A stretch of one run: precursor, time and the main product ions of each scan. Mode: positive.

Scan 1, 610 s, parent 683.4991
# Product m/z, Intensity
679.456, 206
621.419, 330
447.292, 443
389.258, 260
366.137, 1000
365.136, 773
344.906, 249
338.108, 237
337.103, 310
325.222, 358
305.875, 260
302.214, 228
244.166, 239
233.174, 282
215.147, 252
186.124, 410
117.090, 289
81.030, 412

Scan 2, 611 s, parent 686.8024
# Product m/z, Intensity
686.802, 1000
685.153, 54
684.471, 48
679.814, 22
679.462, 25
505.332, 25
389.253, 22
325.219, 28
267.179, 37
247.832, 25
244.164, 37
233.173, 21
186.123, 31
175.133, 33
117.091, 45
99.079, 31
87.045, 22
81.030, 34

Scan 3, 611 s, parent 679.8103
# Product m/z, Intensity
677.409, 211
677.123, 112
676.785, 152
676.454, 43
505.339, 54
409.264, 44
367.138, 45
366.142, 83
365.137, 1000
338.108, 88
337.104, 344
331.213, 44
244.160, 45
233.173, 48
186.123, 47
157.121, 57
117.090, 88
87.043, 58

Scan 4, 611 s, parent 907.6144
# Product m/z, Intensity
907.614, 1000
905.754, 61
905.634, 272
905.136, 229
904.956, 66
904.626, 72
903.677, 54
903.612, 76
903.110, 96
885.626, 60
884.627, 184
864.561, 73
861.246, 53
860.919, 51
745.636, 58
312.202, 54
157.123, 84
99.079, 80

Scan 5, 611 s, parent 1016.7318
# Product m/z, Intensity
1016.729, 1000
1015.209, 927
1013.732, 151
995.212, 135
994.676, 247
911.627, 192
853.581, 156
738.508, 224
737.486, 137
679.458, 194
621.412, 188
447.294, 197
359.205, 133
157.122, 140
145.083, 140
117.093, 185
87.042, 540
81.031, 156

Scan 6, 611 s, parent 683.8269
# Product m/z, Intensity
679.462, 919
621.417, 604
563.372, 729
467.310, 590
447.300, 593
409.266, 428
371.241, 458
366.143, 1000
365.137, 480
338.108, 509
337.108, 520
305.868, 539
267.180, 608
248.166, 428
175.134, 586
117.091, 736
99.081, 670
87.043, 795

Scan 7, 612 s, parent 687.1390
# Product m/z, Intensity
687.139, 1000
685.480, 68
685.441, 80
685.151, 55
684.808, 38
684.473, 26
679.468, 31
467.310, 24
438.292, 33
325.219, 35
247.831, 40
233.175, 24
215.150, 26
186.126, 42
175.133, 38
117.091, 38
99.080, 26
87.044, 39

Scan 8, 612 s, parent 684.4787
# Product m/z, Intensity
684.474, 468
679.465, 929
621.423, 656
503.319, 489
496.335, 749
447.293, 635
389.255, 625
325.219, 746
305.875, 523
267.175, 554
247.831, 533
233.179, 1000
215.145, 817
175.132, 523
117.092, 954
99.081, 449
87.045, 830
81.031, 830

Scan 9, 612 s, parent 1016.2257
# Product m/z, Intensity
1016.214, 1000
1013.752, 216
1013.225, 193
1012.183, 162
995.185, 241
994.679, 244
969.672, 170
853.607, 213
797.559, 178
796.566, 183
795.546, 279
737.505, 320
563.380, 325
429.286, 170
387.237, 160
203.127, 203
175.136, 211
87.044, 543

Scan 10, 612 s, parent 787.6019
# Product m/z, Intensity
787.604, 1000
786.017, 392
785.640, 99
785.602, 144
785.514, 748
785.453, 99
784.619, 68
784.556, 153
784.210, 204
783.870, 202
783.536, 156
766.499, 68
623.541, 114
337.105, 88
267.181, 68
187.037, 807
124.088, 73
87.042, 97

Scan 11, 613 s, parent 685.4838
# Product m/z, Intensity
685.483, 1000
679.465, 834
621.418, 716
563.375, 670
496.333, 430
447.293, 769
438.292, 534
409.270, 450
325.221, 605
302.212, 427
273.190, 506
267.179, 589
244.163, 448
233.175, 580
175.134, 499
99.081, 582
87.045, 859
81.031, 531

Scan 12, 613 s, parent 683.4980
# Product m/z, Intensity
679.464, 1000
621.416, 471
563.375, 416
496.325, 506
467.306, 418
447.293, 620
409.268, 475
389.254, 585
365.140, 461
337.106, 576
305.873, 558
233.175, 401
215.145, 399
186.123, 670
175.132, 477
117.090, 928
87.043, 510
81.031, 506

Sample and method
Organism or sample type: Homo sapiens
Instrument: maXis
This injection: material: feces
Dataset: Danone fermentation study
